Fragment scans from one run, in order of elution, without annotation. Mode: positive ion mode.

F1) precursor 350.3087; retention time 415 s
{pic 107.067 / 5; pic 119.084 / 5; pic 133.083 / 28; pic 151.095 / 100; pic 151.123 / 5; pic 152.098 / 13; pic 184.210 / 10; pic 186.935 / 4; pic 194.080 / 5; pic 254.102 / 4; pic 327.161 / 5; pic 327.237 / 4; pic 333.296 / 18; pic 334.297 / 8; pic 348.249 / 3}

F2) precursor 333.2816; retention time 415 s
{pic 105.032 / 21; pic 106.039 / 10; pic 111.118 / 6; pic 113.135 / 6; pic 119.083 / 7; pic 133.087 / 7; pic 149.057 / 100; pic 149.084 / 6; pic 149.101 / 7; pic 150.062 / 8; pic 151.094 / 20; pic 162.905 / 7; pic 192.174 / 6; pic 331.234 / 6}

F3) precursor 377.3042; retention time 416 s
{pic 105.038 / 4; pic 107.070 / 7; pic 125.129 / 4; pic 127.148 / 8; pic 133.083 / 26; pic 134.091 / 4; pic 148.956 / 4; pic 151.094 / 12; pic 173.975 / 4; pic 177.108 / 16; pic 178.114 / 7; pic 183.207 / 7; pic 195.121 / 100; pic 196.122 / 11; pic 197.125 / 4; pic 271.263 / 7; pic 278.859 / 5; pic 281.247 / 7; pic 333.292 / 4; pic 357.194 / 4; pic 357.285 / 4; pic 374.296 / 4}

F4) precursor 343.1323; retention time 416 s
{pic 91.027 / 6; pic 105.032 / 47; pic 106.036 / 5; pic 163.073 / 100; pic 164.079 / 18; pic 179.100 / 5; pic 193.947 / 5; pic 199.165 / 6; pic 213.121 / 4; pic 240.229 / 5; pic 291.266 / 4; pic 295.125 / 6; pic 323.686 / 5; pic 327.201 / 4; pic 335.244 / 5}

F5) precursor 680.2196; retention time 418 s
{pic 99.119 / 4; pic 118.072 / 4; pic 187.109 / 4; pic 199.120 / 6; pic 221.134 / 3; pic 253.105 / 4; pic 336.053 / 4; pic 336.961 / 3; pic 337.103 / 86; pic 337.189 / 3; pic 338.106 / 18; pic 339.103 / 6; pic 365.134 / 100; pic 366.138 / 28; pic 368.142 / 3; pic 368.193 / 3; pic 415.246 / 4; pic 421.341 / 4; pic 436.327 / 3; pic 528.052 / 4; pic 552.142 / 3; pic 578.972 / 3}

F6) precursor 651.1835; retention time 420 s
{pic 117.089 / 2; pic 123.118 / 3; pic 210.119 / 3; pic 227.122 / 2; pic 233.081 / 2; pic 313.160 / 4; pic 329.307 / 4; pic 337.103 / 100; pic 338.105 / 22; pic 339.105 / 3; pic 340.111 / 4; pic 345.193 / 2; pic 349.187 / 3; pic 353.084 / 4; pic 365.132 / 3; pic 405.847 / 2; pic 447.157 / 3; pic 538.811 / 2; pic 547.080 / 2; pic 577.347 / 2; pic 644.944 / 4; pic 645.444 / 3}

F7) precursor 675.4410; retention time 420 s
{pic 125.096 / 3; pic 164.079 / 4; pic 193.101 / 4; pic 289.168 / 3; pic 309.187 / 3; pic 337.103 / 56; pic 338.107 / 13; pic 343.162 / 5; pic 351.688 / 3; pic 356.281 / 3; pic 357.081 / 3; pic 360.184 / 3; pic 365.134 / 100; pic 366.136 / 13; pic 441.253 / 3; pic 455.338 / 3; pic 479.336 / 3; pic 483.144 / 3; pic 484.889 / 3; pic 512.426 / 3; pic 590.554 / 3; pic 658.218 / 4}

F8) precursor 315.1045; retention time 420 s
{pic 105.031 / 17; pic 106.039 / 8; pic 120.097 / 10; pic 149.012 / 7; pic 149.057 / 100; pic 150.060 / 6; pic 151.058 / 6; pic 177.085 / 18; pic 191.183 / 8; pic 230.889 / 8; pic 242.032 / 7; pic 247.006 / 7; pic 293.144 / 7; pic 295.262 / 8; pic 297.247 / 7; pic 313.157 / 19}

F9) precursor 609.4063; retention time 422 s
{pic 102.066 / 64; pic 133.085 / 100; pic 144.078 / 68; pic 163.075 / 80; pic 168.105 / 55; pic 199.126 / 59; pic 221.116 / 86; pic 262.123 / 55; pic 265.951 / 55; pic 267.150 / 59; pic 315.120 / 57; pic 329.020 / 55; pic 395.356 / 73; pic 421.239 / 98; pic 470.170 / 55; pic 545.208 / 55; pic 559.859 / 61; pic 563.449 / 70; pic 580.452 / 75; pic 600.909 / 93; pic 601.927 / 55; pic 603.893 / 80}

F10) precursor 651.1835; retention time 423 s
{pic 147.035 / 6; pic 225.158 / 4; pic 261.113 / 4; pic 297.257 / 4; pic 307.211 / 6; pic 335.223 / 6; pic 337.103 / 100; pic 338.105 / 37; pic 338.712 / 6; pic 339.102 / 9; pic 340.121 / 8; pic 347.195 / 5; pic 355.663 / 5; pic 363.175 / 5; pic 365.133 / 13; pic 388.882 / 6; pic 403.923 / 4; pic 537.829 / 5; pic 614.367 / 5; pic 614.885 / 4; pic 649.457 / 4}

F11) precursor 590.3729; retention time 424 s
{pic 133.084 / 26; pic 177.104 / 15; pic 289.158 / 12; pic 293.168 / 13; pic 337.105 / 28; pic 338.105 / 12; pic 365.128 / 24; pic 377.211 / 17; pic 471.050 / 13; pic 501.330 / 14; pic 504.830 / 13; pic 515.857 / 13; pic 571.819 / 14; pic 578.908 / 35; pic 579.410 / 13; pic 581.396 / 16; pic 581.883 / 18; pic 583.468 / 14; pic 587.422 / 87; pic 587.918 / 100; pic 587.989 / 14; pic 588.418 / 66}

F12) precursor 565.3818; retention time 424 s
{pic 118.090 / 26; pic 131.062 / 24; pic 133.084 / 27; pic 144.071 / 25; pic 176.209 / 25; pic 199.084 / 24; pic 199.131 / 32; pic 252.126 / 23; pic 325.198 / 25; pic 333.184 / 24; pic 384.948 / 25; pic 403.045 / 29; pic 450.283 / 40; pic 458.777 / 24; pic 459.301 / 28; pic 476.676 / 27; pic 532.851 / 26; pic 556.892 / 63; pic 557.400 / 100; pic 559.362 / 33; pic 559.882 / 43; pic 560.364 / 24}

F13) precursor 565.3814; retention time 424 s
{pic 102.065 / 19; pic 124.081 / 23; pic 133.085 / 43; pic 175.089 / 23; pic 177.110 / 20; pic 210.930 / 19; pic 244.155 / 22; pic 261.110 / 20; pic 289.152 / 29; pic 305.749 / 19; pic 350.272 / 22; pic 371.784 / 19; pic 384.226 / 19; pic 401.254 / 23; pic 458.790 / 19; pic 507.277 / 28; pic 527.874 / 19; pic 556.896 / 100; pic 557.395 / 58; pic 557.898 / 43; pic 559.373 / 30; pic 559.878 / 29}

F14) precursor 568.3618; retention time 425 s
{pic 133.084 / 16; pic 149.055 / 10; pic 155.094 / 11; pic 177.111 / 10; pic 232.123 / 11; pic 252.141 / 12; pic 333.189 / 19; pic 352.251 / 13; pic 365.133 / 11; pic 461.254 / 11; pic 462.309 / 12; pic 506.771 / 10; pic 546.485 / 11; pic 549.440 / 10; pic 556.897 / 39; pic 557.394 / 46; pic 557.900 / 26; pic 559.380 / 21; pic 559.877 / 31; pic 565.409 / 69; pic 565.911 / 100; pic 566.411 / 71}

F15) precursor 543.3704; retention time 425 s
{pic 115.072 / 18; pic 117.089 / 21; pic 124.077 / 18; pic 133.084 / 46; pic 177.114 / 18; pic 210.114 / 21; pic 221.135 / 26; pic 233.075 / 18; pic 261.107 / 30; pic 285.277 / 20; pic 317.708 / 20; pic 326.123 / 19; pic 327.759 / 17; pic 337.099 / 24; pic 449.401 / 21; pic 509.989 / 32; pic 519.007 / 24; pic 534.883 / 100; pic 535.384 / 91; pic 535.893 / 34; pic 537.357 / 40; pic 537.860 / 23}

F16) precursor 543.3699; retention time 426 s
{pic 102.065 / 17; pic 124.079 / 9; pic 133.083 / 23; pic 141.165 / 9; pic 197.224 / 9; pic 285.280 / 13; pic 333.181 / 12; pic 337.095 / 21; pic 377.220 / 11; pic 436.770 / 15; pic 498.488 / 17; pic 507.510 / 11; pic 509.994 / 10; pic 525.775 / 10; pic 534.767 / 9; pic 534.882 / 100; pic 535.382 / 38; pic 535.885 / 38; pic 536.379 / 12; pic 537.357 / 25; pic 537.861 / 13; pic 538.363 / 20}

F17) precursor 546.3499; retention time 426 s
{pic 117.092 / 10; pic 122.061 / 10; pic 133.082 / 20; pic 133.101 / 10; pic 146.099 / 10; pic 177.115 / 13; pic 333.202 / 9; pic 337.104 / 18; pic 338.101 / 13; pic 371.792 / 9; pic 436.809 / 10; pic 437.287 / 10; pic 526.997 / 11; pic 534.878 / 40; pic 535.383 / 51; pic 537.359 / 40; pic 537.860 / 26; pic 538.347 / 13; pic 543.395 / 61; pic 543.897 / 100; pic 544.400 / 100; pic 544.479 / 10}

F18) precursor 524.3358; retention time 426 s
{pic 133.086 / 30; pic 177.111 / 14; pic 221.142 / 11; pic 243.150 / 10; pic 265.167 / 19; pic 276.150 / 12; pic 277.155 / 10; pic 308.226 / 11; pic 331.191 / 11; pic 371.780 / 10; pic 464.055 / 10; pic 490.861 / 11; pic 512.869 / 62; pic 513.372 / 45; pic 513.873 / 28; pic 515.349 / 39; pic 515.849 / 41; pic 521.218 / 39; pic 521.382 / 57; pic 521.885 / 100; pic 522.214 / 20; pic 522.384 / 36}

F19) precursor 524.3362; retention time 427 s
{pic 133.084 / 44; pic 254.144 / 11; pic 274.178 / 9; pic 285.280 / 12; pic 329.305 / 9; pic 337.100 / 10; pic 377.215 / 15; pic 414.763 / 11; pic 512.873 / 56; pic 513.371 / 84; pic 513.871 / 29; pic 514.370 / 13; pic 515.346 / 40; pic 515.852 / 33; pic 516.353 / 14; pic 516.851 / 12; pic 521.209 / 26; pic 521.384 / 100; pic 521.884 / 95; pic 522.215 / 15; pic 522.387 / 49; pic 522.601 / 11}

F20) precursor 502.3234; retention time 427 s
{pic 133.085 / 45; pic 161.118 / 13; pic 177.088 / 16; pic 177.110 / 15; pic 188.100 / 13; pic 210.114 / 22; pic 243.144 / 21; pic 337.098 / 15; pic 365.134 / 14; pic 395.228 / 25; pic 479.301 / 17; pic 490.857 / 100; pic 491.354 / 83; pic 491.854 / 30; pic 492.360 / 17; pic 493.332 / 86; pic 493.833 / 38; pic 494.332 / 21; pic 494.831 / 21; pic 499.365 / 85; pic 499.870 / 90; pic 500.371 / 42}

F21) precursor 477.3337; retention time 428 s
{pic 124.082 / 12; pic 133.084 / 29; pic 177.110 / 17; pic 233.142 / 12; pic 252.170 / 20; pic 261.089 / 12; pic 327.759 / 18; pic 337.099 / 12; pic 362.212 / 14; pic 362.721 / 18; pic 370.731 / 19; pic 371.240 / 21; pic 373.217 / 19; pic 459.275 / 13; pic 460.329 / 14; pic 468.841 / 98; pic 469.343 / 88; pic 469.847 / 35; pic 470.346 / 12; pic 471.321 / 100; pic 471.818 / 14; pic 472.325 / 16}

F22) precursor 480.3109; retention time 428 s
{pic 133.086 / 27; pic 134.093 / 8; pic 188.105 / 9; pic 221.131 / 16; pic 276.147 / 11; pic 285.273 / 13; pic 370.732 / 24; pic 371.235 / 13; pic 373.209 / 25; pic 377.211 / 15; pic 413.283 / 9; pic 459.284 / 9; pic 460.833 / 13; pic 468.842 / 100; pic 469.344 / 68; pic 469.848 / 28; pic 471.320 / 78; pic 471.822 / 49; pic 472.324 / 16; pic 477.356 / 62; pic 477.858 / 44; pic 478.366 / 18}

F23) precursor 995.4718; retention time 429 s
{pic 105.032 / 29; pic 111.043 / 42; pic 177.089 / 100; pic 178.093 / 15; pic 183.098 / 12; pic 201.110 / 51; pic 255.158 / 13; pic 273.168 / 46; pic 377.192 / 45; pic 378.196 / 20; pic 401.216 / 26; pic 402.217 / 12; pic 473.273 / 22; pic 577.298 / 30; pic 578.300 / 14; pic 601.320 / 34; pic 673.379 / 16; pic 777.404 / 16; pic 778.403 / 12; pic 801.427 / 27; pic 977.510 / 14; pic 978.522 / 14}

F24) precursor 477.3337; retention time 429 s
{pic 102.065 / 12; pic 124.078 / 9; pic 133.084 / 19; pic 151.111 / 9; pic 162.996 / 8; pic 225.110 / 9; pic 321.123 / 8; pic 327.759 / 21; pic 331.209 / 9; pic 362.219 / 16; pic 362.372 / 11; pic 362.728 / 14; pic 370.731 / 22; pic 373.208 / 16; pic 391.195 / 9; pic 468.843 / 100; pic 468.928 / 9; pic 469.344 / 52; pic 469.845 / 14; pic 471.320 / 48; pic 471.821 / 28; pic 472.319 / 16}

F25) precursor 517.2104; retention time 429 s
{pic 105.031 / 56; pic 111.046 / 21; pic 123.042 / 24; pic 177.089 / 100; pic 178.090 / 22; pic 183.096 / 26; pic 201.110 / 58; pic 228.133 / 23; pic 257.068 / 23; pic 273.172 / 24; pic 337.199 / 17; pic 377.195 / 21; pic 378.190 / 16; pic 385.119 / 24; pic 400.196 / 23; pic 400.693 / 26; pic 401.209 / 21; pic 401.298 / 16; pic 439.168 / 23; pic 447.212 / 19; pic 448.239 / 27; pic 457.174 / 56}

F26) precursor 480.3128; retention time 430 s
{pic 101.062 / 23; pic 144.033 / 21; pic 166.087 / 22; pic 210.115 / 21; pic 221.137 / 25; pic 273.254 / 19; pic 298.163 / 20; pic 311.169 / 20; pic 330.310 / 19; pic 351.215 / 19; pic 362.728 / 23; pic 373.210 / 34; pic 449.310 / 20; pic 460.324 / 30; pic 468.841 / 67; pic 469.345 / 51; pic 469.838 / 30; pic 471.321 / 78; pic 471.820 / 66; pic 472.325 / 38; pic 477.355 / 100; pic 477.861 / 60}

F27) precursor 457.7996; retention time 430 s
{pic 133.087 / 25; pic 134.089 / 17; pic 179.004 / 10; pic 188.100 / 13; pic 210.109 / 20; pic 221.135 / 20; pic 233.066 / 11; pic 285.277 / 15; pic 340.206 / 13; pic 341.212 / 13; pic 349.218 / 10; pic 351.197 / 21; pic 351.701 / 15; pic 438.313 / 19; pic 438.805 / 12; pic 446.828 / 52; pic 447.329 / 45; pic 447.830 / 24; pic 449.308 / 100; pic 449.807 / 61; pic 455.339 / 23; pic 455.844 / 27}

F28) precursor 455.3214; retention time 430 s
{pic 141.112 / 7; pic 177.109 / 12; pic 227.062 / 7; pic 239.142 / 10; pic 243.151 / 7; pic 285.276 / 10; pic 330.225 / 8; pic 340.205 / 11; pic 340.708 / 12; pic 341.219 / 8; pic 348.719 / 23; pic 351.197 / 14; pic 351.701 / 12; pic 412.907 / 8; pic 438.324 / 12; pic 438.818 / 11; pic 446.829 / 100; pic 447.331 / 28; pic 447.832 / 28; pic 449.306 / 42; pic 449.806 / 21; pic 450.310 / 12}

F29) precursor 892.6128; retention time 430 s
{pic 111.036 / 68; pic 111.118 / 61; pic 127.148 / 77; pic 161.121 / 61; pic 184.078 / 100; pic 265.159 / 58; pic 338.112 / 65; pic 347.306 / 77; pic 425.005 / 65; pic 427.205 / 97; pic 530.321 / 65; pic 602.304 / 68; pic 611.650 / 74; pic 727.147 / 68; pic 756.752 / 74; pic 773.752 / 68; pic 780.158 / 61; pic 792.972 / 61; pic 875.616 / 97; pic 877.617 / 97; pic 890.473 / 55}

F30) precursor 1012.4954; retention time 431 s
{pic 105.032 / 33; pic 111.042 / 69; pic 129.053 / 43; pic 145.103 / 30; pic 177.089 / 94; pic 201.110 / 100; pic 273.168 / 49; pic 274.164 / 31; pic 275.130 / 30; pic 317.142 / 31; pic 365.136 / 41; pic 377.190 / 35; pic 378.190 / 41; pic 545.230 / 31; pic 599.279 / 37; pic 641.318 / 36; pic 695.339 / 41; pic 732.459 / 31; pic 745.339 / 35; pic 895.460 / 73; pic 995.478 / 42; pic 996.543 / 40}

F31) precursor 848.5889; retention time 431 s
{pic 117.091 / 37; pic 119.084 / 17; pic 121.099 / 17; pic 129.988 / 15; pic 176.101 / 14; pic 177.108 / 42; pic 219.120 / 14; pic 255.061 / 16; pic 265.161 / 23; pic 279.085 / 20; pic 285.281 / 25; pic 297.185 / 16; pic 330.307 / 15; pic 338.099 / 20; pic 391.254 / 17; pic 514.178 / 14; pic 574.346 / 15; pic 747.010 / 14; pic 831.603 / 100; pic 832.603 / 82; pic 833.603 / 17; pic 834.615 / 17}

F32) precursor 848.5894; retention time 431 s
{pic 118.090 / 20; pic 133.083 / 35; pic 135.099 / 19; pic 201.120 / 19; pic 285.282 / 55; pic 286.292 / 19; pic 300.871 / 22; pic 330.193 / 19; pic 330.317 / 20; pic 338.103 / 35; pic 354.224 / 19; pic 365.129 / 30; pic 374.334 / 20; pic 441.269 / 30; pic 470.282 / 20; pic 636.433 / 22; pic 662.821 / 21; pic 684.634 / 21; pic 706.050 / 20; pic 807.996 / 24; pic 831.601 / 79; pic 832.604 / 100}

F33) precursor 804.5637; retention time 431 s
{pic 133.084 / 41; pic 161.124 / 22; pic 177.110 / 23; pic 239.145 / 21; pic 285.279 / 38; pic 292.930 / 26; pic 304.260 / 20; pic 325.269 / 20; pic 329.301 / 23; pic 337.101 / 28; pic 351.207 / 23; pic 353.211 / 21; pic 366.143 / 20; pic 420.272 / 25; pic 442.269 / 32; pic 461.369 / 21; pic 487.682 / 22; pic 489.009 / 25; pic 592.338 / 21; pic 787.575 / 100; pic 788.571 / 56; pic 789.583 / 22}

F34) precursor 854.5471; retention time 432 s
{pic 105.033 / 26; pic 177.092 / 84; pic 201.107 / 32; pic 266.022 / 26; pic 291.160 / 28; pic 305.131 / 28; pic 365.136 / 33; pic 377.188 / 24; pic 479.336 / 25; pic 515.297 / 38; pic 715.378 / 39; pic 723.067 / 28; pic 785.370 / 30; pic 837.426 / 25; pic 850.583 / 22; pic 850.622 / 100; pic 851.651 / 24; pic 853.027 / 26}

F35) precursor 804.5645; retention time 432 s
{pic 133.083 / 25; pic 177.110 / 28; pic 197.228 / 11; pic 221.135 / 14; pic 241.249 / 16; pic 258.882 / 11; pic 265.160 / 25; pic 285.274 / 18; pic 309.189 / 11; pic 329.301 / 21; pic 337.105 / 18; pic 338.108 / 13; pic 353.212 / 11; pic 365.132 / 14; pic 441.262 / 13; pic 473.846 / 11; pic 591.351 / 13; pic 593.437 / 14; pic 681.433 / 11; pic 787.577 / 100; pic 788.579 / 85; pic 789.596 / 14}

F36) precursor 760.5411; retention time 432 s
{pic 127.145 / 17; pic 157.098 / 20; pic 177.110 / 18; pic 205.126 / 18; pic 221.137 / 17; pic 265.159 / 20; pic 278.899 / 17; pic 286.285 / 18; pic 337.016 / 18; pic 353.173 / 18; pic 365.124 / 31; pic 397.270 / 20; pic 443.323 / 18; pic 479.232 / 18; pic 485.296 / 18; pic 666.615 / 18; pic 718.759 / 18; pic 725.544 / 19; pic 743.544 / 100; pic 744.554 / 54; pic 745.564 / 23; pic 758.464 / 18}

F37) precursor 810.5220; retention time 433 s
{pic 227.128 / 39; pic 252.871 / 39; pic 330.164 / 39; pic 330.937 / 45; pic 357.205 / 41; pic 377.189 / 41; pic 382.949 / 41; pic 413.182 / 39; pic 433.710 / 41; pic 479.079 / 39; pic 499.244 / 43; pic 517.045 / 39; pic 571.424 / 35; pic 627.042 / 61; pic 764.214 / 51; pic 789.585 / 45; pic 790.605 / 51; pic 806.609 / 100; pic 807.612 / 59}

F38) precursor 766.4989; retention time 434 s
{pic 141.087 / 42; pic 229.116 / 47; pic 230.116 / 39; pic 246.017 / 33; pic 247.200 / 37; pic 267.055 / 35; pic 325.061 / 37; pic 330.713 / 46; pic 337.103 / 40; pic 341.006 / 39; pic 398.253 / 40; pic 433.929 / 37; pic 449.283 / 35; pic 469.329 / 39; pic 481.393 / 35; pic 526.304 / 33; pic 636.522 / 39; pic 721.539 / 35; pic 762.585 / 100; pic 763.153 / 46; pic 763.579 / 40; pic 764.564 / 60}

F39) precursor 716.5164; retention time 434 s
{pic 105.033 / 20; pic 133.083 / 30; pic 141.157 / 17; pic 177.086 / 18; pic 177.108 / 65; pic 178.120 / 19; pic 241.249 / 23; pic 286.280 / 18; pic 291.184 / 17; pic 309.185 / 20; pic 329.292 / 18; pic 337.102 / 80; pic 339.099 / 17; pic 479.401 / 17; pic 503.304 / 18; pic 504.321 / 18; pic 611.040 / 21; pic 611.461 / 19; pic 699.523 / 100; pic 699.602 / 20; pic 700.534 / 39; pic 701.522 / 24}

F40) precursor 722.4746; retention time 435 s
{pic 172.001 / 35; pic 197.010 / 38; pic 216.136 / 32; pic 314.968 / 32; pic 319.216 / 29; pic 337.096 / 33; pic 345.149 / 30; pic 360.217 / 33; pic 365.135 / 48; pic 366.136 / 30; pic 381.093 / 32; pic 430.829 / 29; pic 498.995 / 30; pic 501.374 / 30; pic 536.303 / 33; pic 607.345 / 39; pic 633.531 / 36; pic 714.538 / 33; pic 718.557 / 100; pic 719.562 / 57; pic 719.953 / 32; pic 720.839 / 29}

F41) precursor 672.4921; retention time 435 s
{pic 105.030 / 8; pic 121.097 / 7; pic 133.085 / 9; pic 135.101 / 7; pic 147.081 / 8; pic 183.092 / 9; pic 221.130 / 22; pic 259.205 / 7; pic 261.113 / 7; pic 265.168 / 10; pic 285.276 / 24; pic 286.282 / 17; pic 329.302 / 15; pic 329.355 / 7; pic 353.211 / 12; pic 397.241 / 8; pic 441.267 / 7; pic 459.277 / 19; pic 567.420 / 8; pic 655.495 / 100; pic 656.502 / 36; pic 657.504 / 16}

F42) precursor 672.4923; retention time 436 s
{pic 117.088 / 9; pic 131.071 / 7; pic 133.085 / 27; pic 175.094 / 7; pic 177.111 / 32; pic 197.222 / 9; pic 221.135 / 10; pic 239.145 / 6; pic 241.248 / 8; pic 265.162 / 12; pic 285.275 / 19; pic 309.187 / 10; pic 329.304 / 11; pic 353.211 / 7; pic 397.244 / 5; pic 459.277 / 11; pic 460.284 / 5; pic 567.449 / 5; pic 611.469 / 5; pic 655.497 / 100; pic 656.500 / 27; pic 657.496 / 9}

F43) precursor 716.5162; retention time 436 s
{pic 117.096 / 46; pic 129.053 / 35; pic 177.088 / 100; pic 177.109 / 63; pic 178.096 / 35; pic 197.220 / 34; pic 223.155 / 31; pic 285.285 / 35; pic 286.282 / 31; pic 309.183 / 66; pic 309.218 / 35; pic 311.197 / 42; pic 329.298 / 54; pic 337.103 / 85; pic 377.192 / 78; pic 378.195 / 34; pic 526.208 / 42; pic 539.360 / 35; pic 597.366 / 32; pic 699.518 / 97; pic 700.525 / 77; pic 714.557 / 37}

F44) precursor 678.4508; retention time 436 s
{pic 106.035 / 3; pic 118.092 / 4; pic 127.074 / 3; pic 221.137 / 4; pic 243.097 / 3; pic 277.079 / 3; pic 336.983 / 3; pic 337.102 / 61; pic 338.106 / 13; pic 339.111 / 2; pic 365.133 / 100; pic 366.137 / 22; pic 367.136 / 4; pic 367.240 / 3; pic 517.049 / 3; pic 550.083 / 3; pic 639.440 / 3; pic 657.507 / 3; pic 658.526 / 4; pic 674.532 / 9; pic 675.535 / 6; pic 676.519 / 3}

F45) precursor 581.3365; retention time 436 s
{pic 125.089 / 54; pic 177.115 / 51; pic 247.043 / 57; pic 274.981 / 54; pic 275.077 / 57; pic 295.177 / 59; pic 324.130 / 54; pic 335.707 / 65; pic 365.134 / 65; pic 371.222 / 51; pic 394.347 / 62; pic 400.223 / 51; pic 412.721 / 54; pic 424.784 / 68; pic 441.203 / 54; pic 483.367 / 100; pic 484.206 / 65; pic 495.829 / 51; pic 496.750 / 51; pic 518.067 / 59; pic 567.449 / 70; pic 568.438 / 78}

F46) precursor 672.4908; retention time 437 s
{pic 105.030 / 14; pic 133.083 / 32; pic 134.084 / 13; pic 175.095 / 13; pic 177.110 / 13; pic 178.162 / 13; pic 217.140 / 13; pic 223.064 / 13; pic 267.181 / 13; pic 285.270 / 24; pic 309.192 / 13; pic 329.300 / 35; pic 337.100 / 25; pic 343.142 / 13; pic 360.999 / 14; pic 365.170 / 12; pic 417.351 / 23; pic 502.969 / 13; pic 655.497 / 100; pic 656.499 / 32; pic 657.502 / 33; pic 670.959 / 13}

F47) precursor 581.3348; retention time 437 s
{pic 98.980 / 11; pic 133.081 / 24; pic 177.115 / 11; pic 179.004 / 14; pic 179.100 / 12; pic 265.167 / 12; pic 274.209 / 11; pic 277.158 / 14; pic 337.099 / 21; pic 371.219 / 30; pic 483.367 / 17; pic 513.263 / 11; pic 516.868 / 12; pic 543.361 / 16; pic 567.446 / 100; pic 568.447 / 34; pic 579.288 / 11}

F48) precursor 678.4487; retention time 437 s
{pic 119.096 / 4; pic 135.122 / 3; pic 199.120 / 3; pic 337.102 / 70; pic 338.104 / 6; pic 338.269 / 3; pic 339.104 / 4; pic 340.107 / 3; pic 365.134 / 100; pic 366.136 / 19; pic 367.139 / 4; pic 367.198 / 3; pic 416.222 / 3; pic 545.635 / 3; pic 614.815 / 3; pic 641.432 / 3; pic 675.523 / 2; pic 676.466 / 2}

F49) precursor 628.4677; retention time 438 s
{pic 131.071 / 16; pic 133.082 / 12; pic 141.160 / 12; pic 161.111 / 14; pic 177.112 / 15; pic 178.117 / 14; pic 205.146 / 14; pic 230.152 / 15; pic 265.162 / 25; pic 283.178 / 18; pic 286.273 / 15; pic 297.257 / 14; pic 309.194 / 14; pic 329.306 / 35; pic 415.253 / 45; pic 417.379 / 12; pic 463.250 / 14; pic 479.386 / 13; pic 611.466 / 100; pic 612.473 / 36; pic 613.493 / 18; pic 626.490 / 14}

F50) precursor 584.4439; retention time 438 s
{pic 133.084 / 15; pic 177.108 / 21; pic 197.224 / 4; pic 221.137 / 9; pic 241.252 / 6; pic 265.163 / 5; pic 285.274 / 25; pic 286.280 / 3; pic 309.188 / 4; pic 310.193 / 4; pic 327.196 / 4; pic 329.299 / 7; pic 371.223 / 15; pic 372.227 / 7; pic 479.386 / 4; pic 480.395 / 4; pic 567.445 / 100; pic 568.448 / 30; pic 569.443 / 11; pic 570.449 / 3; pic 581.362 / 24; pic 582.367 / 14}

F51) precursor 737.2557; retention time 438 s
{pic 105.031 / 39; pic 109.105 / 24; pic 177.089 / 100; pic 225.116 / 32; pic 277.215 / 28; pic 365.127 / 24; pic 377.192 / 48; pic 378.124 / 25; pic 378.155 / 30; pic 379.088 / 30; pic 386.146 / 27; pic 410.068 / 25; pic 472.129 / 34; pic 479.236 / 24; pic 594.179 / 61; pic 611.419 / 24; pic 733.510 / 27}

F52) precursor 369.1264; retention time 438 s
{pic 105.032 / 100; pic 106.034 / 9; pic 111.040 / 13; pic 123.044 / 19; pic 124.046 / 10; pic 166.999 / 12; pic 173.006 / 9; pic 177.090 / 80; pic 178.092 / 11; pic 185.009 / 24; pic 209.043 / 11; pic 239.056 / 20; pic 257.068 / 24; pic 275.081 / 26; pic 279.080 / 9; pic 289.043 / 15; pic 308.134 / 11; pic 361.096 / 33; pic 363.108 / 11; pic 366.136 / 11; pic 367.137 / 21; pic 367.263 / 11}

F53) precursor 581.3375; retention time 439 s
{pic 105.030 / 4; pic 111.049 / 4; pic 118.092 / 4; pic 129.060 / 6; pic 133.086 / 17; pic 177.109 / 23; pic 221.140 / 11; pic 223.155 / 5; pic 265.158 / 12; pic 285.278 / 11; pic 309.189 / 4; pic 329.303 / 20; pic 353.211 / 3; pic 371.228 / 31; pic 372.228 / 5; pic 479.381 / 9; pic 544.386 / 4; pic 561.388 / 4; pic 567.444 / 100; pic 568.449 / 16; pic 578.857 / 4; pic 579.304 / 5}

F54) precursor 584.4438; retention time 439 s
{pic 127.143 / 5; pic 133.088 / 17; pic 141.110 / 4; pic 176.824 / 4; pic 177.111 / 17; pic 197.222 / 4; pic 205.106 / 4; pic 221.134 / 11; pic 222.143 / 5; pic 265.164 / 8; pic 285.275 / 13; pic 329.304 / 12; pic 371.227 / 11; pic 377.182 / 4; pic 475.297 / 5; pic 479.391 / 10; pic 564.672 / 4; pic 567.442 / 100; pic 568.448 / 29; pic 569.447 / 6; pic 581.365 / 28; pic 582.372 / 16}

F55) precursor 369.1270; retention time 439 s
{pic 105.031 / 78; pic 106.037 / 20; pic 123.041 / 17; pic 160.990 / 31; pic 166.994 / 16; pic 177.088 / 100; pic 178.088 / 18; pic 185.011 / 22; pic 197.006 / 14; pic 203.021 / 36; pic 209.011 / 13; pic 215.019 / 25; pic 239.062 / 22; pic 257.068 / 49; pic 263.069 / 23; pic 271.027 / 13; pic 275.078 / 50; pic 292.053 / 13; pic 361.098 / 24; pic 362.678 / 16; pic 367.140 / 58; pic 367.308 / 14}

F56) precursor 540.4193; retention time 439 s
{pic 133.085 / 9; pic 177.111 / 7; pic 197.220 / 2; pic 221.135 / 5; pic 222.143 / 3; pic 241.248 / 4; pic 265.162 / 3; pic 285.275 / 7; pic 286.280 / 4; pic 309.190 / 2; pic 327.200 / 15; pic 328.202 / 5; pic 329.209 / 2; pic 329.305 / 7; pic 330.307 / 2; pic 369.156 / 3; pic 435.367 / 4; pic 479.389 / 5; pic 523.419 / 100; pic 524.422 / 31; pic 525.429 / 6; pic 526.429 / 2}

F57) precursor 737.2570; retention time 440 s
{pic 95.083 / 31; pic 149.097 / 36; pic 204.148 / 33; pic 211.075 / 46; pic 251.050 / 34; pic 307.176 / 31; pic 337.096 / 51; pic 365.139 / 39; pic 376.213 / 66; pic 377.202 / 30; pic 495.975 / 31; pic 619.310 / 31; pic 705.459 / 31; pic 719.367 / 46; pic 735.489 / 100}

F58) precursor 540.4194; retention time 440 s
{pic 117.089 / 2; pic 133.083 / 17; pic 177.109 / 10; pic 178.112 / 2; pic 179.127 / 2; pic 197.222 / 3; pic 221.135 / 11; pic 241.249 / 5; pic 265.161 / 4; pic 283.170 / 3; pic 285.275 / 17; pic 286.277 / 5; pic 327.199 / 16; pic 328.197 / 3; pic 329.303 / 14; pic 330.309 / 5; pic 373.325 / 2; pic 435.367 / 3; pic 498.487 / 3; pic 523.418 / 100; pic 524.421 / 32; pic 525.423 / 10}

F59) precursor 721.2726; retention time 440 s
{pic 105.032 / 66; pic 106.036 / 12; pic 123.042 / 21; pic 129.054 / 9; pic 137.095 / 7; pic 169.096 / 7; pic 177.089 / 100; pic 177.123 / 8; pic 178.094 / 32; pic 183.100 / 8; pic 377.191 / 29; pic 378.196 / 17; pic 379.203 / 16; pic 380.192 / 7; pic 381.181 / 8; pic 399.175 / 18; pic 546.242 / 7; pic 578.312 / 8; pic 579.307 / 13; pic 600.286 / 8; pic 716.491 / 8; pic 718.372 / 10}

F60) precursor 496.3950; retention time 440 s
{pic 133.084 / 17; pic 134.084 / 5; pic 177.091 / 3; pic 177.111 / 16; pic 220.221 / 3; pic 221.139 / 3; pic 241.250 / 4; pic 252.953 / 3; pic 265.167 / 3; pic 283.173 / 21; pic 284.173 / 4; pic 285.275 / 17; pic 286.284 / 4; pic 329.302 / 4; pic 330.301 / 3; pic 391.343 / 5; pic 417.063 / 3; pic 435.360 / 6; pic 479.392 / 100; pic 480.396 / 31; pic 481.400 / 9; pic 482.379 / 3}

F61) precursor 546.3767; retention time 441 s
{pic 231.104 / 27; pic 236.968 / 26; pic 262.120 / 36; pic 288.790 / 29; pic 297.964 / 26; pic 337.102 / 100; pic 351.207 / 41; pic 359.245 / 30; pic 395.331 / 37; pic 418.030 / 29; pic 513.358 / 29; pic 516.331 / 30; pic 525.292 / 26; pic 526.423 / 34; pic 526.518 / 33}

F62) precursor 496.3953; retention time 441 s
{pic 127.150 / 3; pic 133.084 / 11; pic 155.177 / 3; pic 161.114 / 3; pic 177.110 / 13; pic 195.118 / 4; pic 197.224 / 4; pic 221.134 / 4; pic 239.146 / 2; pic 241.251 / 4; pic 265.159 / 3; pic 283.173 / 29; pic 284.177 / 7; pic 285.276 / 9; pic 286.276 / 2; pic 329.304 / 11; pic 330.309 / 3; pic 391.341 / 4; pic 435.365 / 3; pic 479.392 / 100; pic 480.395 / 36; pic 481.399 / 9}

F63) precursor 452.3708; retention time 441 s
{pic 90.062 / 5; pic 111.112 / 5; pic 133.084 / 28; pic 134.091 / 6; pic 153.168 / 5; pic 177.109 / 17; pic 177.134 / 5; pic 183.115 / 5; pic 191.915 / 5; pic 193.137 / 6; pic 197.220 / 5; pic 239.147 / 47; pic 239.192 / 5; pic 241.257 / 6; pic 285.274 / 12; pic 347.317 / 9; pic 365.132 / 7; pic 391.334 / 5; pic 412.124 / 6; pic 435.291 / 5; pic 435.365 / 100; pic 436.371 / 31}

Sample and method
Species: Homo sapiens
Mass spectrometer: maXis
Material: skin swab
Title: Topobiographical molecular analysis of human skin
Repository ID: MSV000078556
